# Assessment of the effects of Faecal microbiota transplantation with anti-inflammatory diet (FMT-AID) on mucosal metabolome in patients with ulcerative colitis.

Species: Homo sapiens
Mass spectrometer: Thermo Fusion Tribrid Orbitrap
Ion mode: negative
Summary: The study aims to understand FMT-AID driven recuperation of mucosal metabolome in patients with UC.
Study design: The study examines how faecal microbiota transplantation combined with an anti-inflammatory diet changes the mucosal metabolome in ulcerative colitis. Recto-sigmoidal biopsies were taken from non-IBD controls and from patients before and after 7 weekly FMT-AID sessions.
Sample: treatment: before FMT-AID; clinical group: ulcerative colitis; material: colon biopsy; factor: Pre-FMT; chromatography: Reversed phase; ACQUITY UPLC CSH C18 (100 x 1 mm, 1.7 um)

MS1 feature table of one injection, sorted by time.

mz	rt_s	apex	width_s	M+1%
834.6671	627	1.4e4	38	-
341.2698	627	1.4e4	23	-
763.5142	627	1.2e4	22	-
848.5460	627	1.1e4	14	-
655.3611	629	2.6e5	5	41
828.5780	629	2.2e5	33	52
525.3037	629	1.5e5	56	-
566.2508	629	9.9e4	7	-
397.2365	629	9.1e4	11	22
567.3813	629	8.6e4	7	-
455.2035	629	6.9e4	7	-
452.2789	629	6.5e4	17	22
429.1743	629	4.9e4	9	-
411.2158	629	4.2e4	7	-
739.5130	629	3.3e4	71	-
477.1798	629	2.2e4	7	-
325.1721	629	2.0e4	9	-
651.5026	629	1.4e4	21	-
311.2222	630	1.2e5	9	-
474.2633	630	8.8e4	14	24
447.1353	630	5.8e4	75	-
743.4138	630	4.5e4	7	-
599.3216	630	4.2e4	70	35
341.2125	630	3.3e4	7	-
323.1692	632	1.0e5	125	-
283.2280	632	7.5e4	10	-
424.2476	632	7.2e4	9	-
243.1966	632	6.7e4	7	-
409.2367	632	2.4e4	75	-
342.1830	632	1.2e4	18	-
562.3160	634	1.3e5	7	-
355.3221	634	1.1e5	10	21
566.3474	634	1.0e5	12	31
383.3171	634	7.1e4	16	29
391.2262	634	6.4e4	80	-
315.1966	634	5.7e4	9	-
365.2313	634	5.6e4	9	-
311.1589	634	5.3e4	38	-
650.4987	634	3.1e4	54	-
768.3126	634	1.6e4	21	-
612.5219	634	1.6e4	31	-
705.5206	634	1.5e4	9	-
522.2848	636	1.1e5	70	-
372.3124	636	8.5e4	9	-
285.2437	636	8.5e4	12	-
626.5375	636	7.5e4	35	43
546.2825	636	6.2e4	17	25
437.2915	636	3.6e4	9	-
775.5983	636	3.6e4	23	52
830.5851	636	2.8e4	33	-
762.5094	636	2.4e4	47	-
550.3161	636	1.7e4	42	-
624.5214	636	1.7e4	26	-
485.2808	636	1.2e4	21	-
739.5538	636	1.1e4	9	-
788.5461	637	6.5e4	19	49
416.3387	637	5.5e4	12	-
389.2314	637	5.4e4	7	-
745.5510	637	4.2e4	12	-
790.5628	637	2.0e4	21	-
496.2690	637	1.7e4	45	-
447.0926	639	2.1e5	7	-
606.3033	639	7.9e4	9	-
754.2972	639	6.1e4	40	34
475.3074	639	4.0e4	7	-
560.3341	639	3.8e4	9	-
437.2681	639	1.5e4	36	-
131.0347	639	1.2e4	30	-
532.3028	641	1.4e5	9	21
305.1762	641	8.0e4	14	21
564.2411	641	4.1e4	7	-
518.2510	641	4.1e4	7	-
614.3817	641	3.5e4	7	-
526.4487	641	3.0e4	19	-
418.3099	643	1.1e5	12	23
239.0597	643	1.1e5	9	-
403.1641	643	8.9e4	10	20
333.1841	643	7.0e4	9	-
405.1744	643	6.5e4	12	-
792.7467	643	5.7e4	10	50
365.3429	643	5.6e4	26	26
585.5198	643	4.9e4	45	-
428.3387	643	4.5e4	10	-
445.3286	643	3.7e4	10	-
321.2205	643	1.9e4	71	-
304.1228	643	1.6e4	21	-
145.0869	643	1.5e4	50	-
447.3335	644	1.4e5	9	23
301.2386	644	1.3e5	9	-
600.2043	644	1.2e5	9	31
544.2670	644	1.2e5	9	18
442.1671	644	8.9e4	9	-
323.2207	644	8.9e4	12	21
594.3965	644	7.6e4	7	-
592.2666	644	7.4e4	9	-
391.2084	644	5.1e4	9	-
374.1326	644	4.8e4	7	-
353.1643	644	3.8e4	11	-
576.2051	644	3.5e4	12	-
496.3423	644	3.3e4	10	-
311.2954	644	2.9e4	11	-
125.0694	644	2.8e4	7	-
297.1430	644	2.7e4	23	-
437.3044	644	2.6e4	7	-
325.1721	644	2.3e4	28	-
287.2233	644	2.1e4	11	-
384.1615	644	2.0e4	9	-
613.3996	644	1.7e4	7	-
369.2138	644	1.7e4	7	-
319.0316	644	1.6e4	11	-
165.0192	644	1.6e4	23	-
526.3155	646	2.1e5	7	-
317.2124	646	1.2e5	7	-
243.1967	646	4.8e4	11	-
636.2538	646	4.7e4	7	-
400.1564	646	4.3e4	9	-
558.2384	646	4.2e4	7	-
494.3258	646	2.3e4	7	-
428.1879	646	1.8e4	7	-
473.2841	646	1.4e4	14	-
461.3289	646	1.4e4	12	-
299.2231	648	2.2e5	12	18
436.3439	648	1.9e5	7	21
265.1575	648	1.1e5	127	12
397.2367	648	5.9e4	9	-
313.2384	648	5.5e4	11	-
438.2633	648	4.7e4	5	-
429.1745	648	2.7e4	9	-
323.2595	650	2.4e5	9	20
747.4007	650	2.3e5	9	40
489.2614	650	1.1e5	7	-
774.4198	650	1.1e5	9	-
632.3189	650	1.0e5	10	-
415.2474	650	4.0e4	9	-
325.1955	650	2.8e4	31	-
351.1867	650	2.4e4	9	-
333.2205	651	1.7e5	10	20
709.4082	651	7.6e4	7	-
554.3028	651	5.4e4	9	-
614.3482	651	4.5e4	12	-
767.5484	651	2.5e4	12	-
397.1691	651	1.6e4	9	-
367.2470	653	1.1e5	14	19
594.2823	653	6.2e4	5	-
173.4685	653	6.2e4	14	-
74.2730	653	5.6e4	22	-
399.1851	653	5.4e4	14	-
582.4837	653	3.5e4	43	-
74.2736	653	2.6e4	21	-
622.5254	653	2.6e4	38	-
650.4601	653	2.4e4	7	-
74.3844	653	2.3e4	12	-
654.4419	655	2.2e5	17	47
666.4626	655	6.7e4	33	35
66.6112	655	6.1e4	17	-
552.3316	655	5.5e4	12	-
419.2397	655	3.5e4	12	-
727.4189	655	3.5e4	12	-
652.4259	655	3.0e4	14	-
325.1754	655	2.6e4	35	-
562.3896	655	2.2e4	9	-
365.2703	655	2.2e4	9	-
66.7227	655	2.0e4	7	-
572.5087	655	1.6e4	7	-
820.7781	657	1.7e5	12	50
329.2700	657	8.4e4	14	24
738.5094	657	7.7e4	17	-
522.3939	657	5.2e4	12	-
116.9302	657	3.7e4	33	-
66.6118	657	3.2e4	12	-
659.5140	657	3.2e4	8	-
448.3442	657	2.8e4	30	-
319.1917	657	2.0e4	14	-
447.2524	657	2.0e4	115	-
806.7616	657	2.0e4	8	-
66.3873	657	1.9e4	7	-
744.5647	658	2.4e5	12	41
585.4857	658	2.2e5	14	33
464.2790	658	1.7e5	7	22
588.4774	658	1.7e5	21	34
381.1957	658	1.5e5	12	20
373.2366	658	1.0e5	8	-
405.1745	658	7.8e4	8	-
116.9300	658	7.2e4	19	-
615.4962	658	6.9e4	19	42
621.5223	658	6.8e4	47	-
818.7622	658	6.2e4	14	57
431.1955	658	5.7e4	14	-
131.9470	658	5.2e4	47	-
653.3948	658	5.1e4	7	-
266.1515	658	4.9e4	143	-
734.5358	658	4.6e4	8	-
536.5053	658	4.1e4	35	37
694.4724	658	3.4e4	29	-
130.9457	658	3.4e4	22	-
131.9154	658	3.3e4	50	-
589.5183	658	3.3e4	7	-
788.5249	658	3.2e4	14	-
712.4938	658	3.1e4	17	-
146.9658	658	3.0e4	19	-
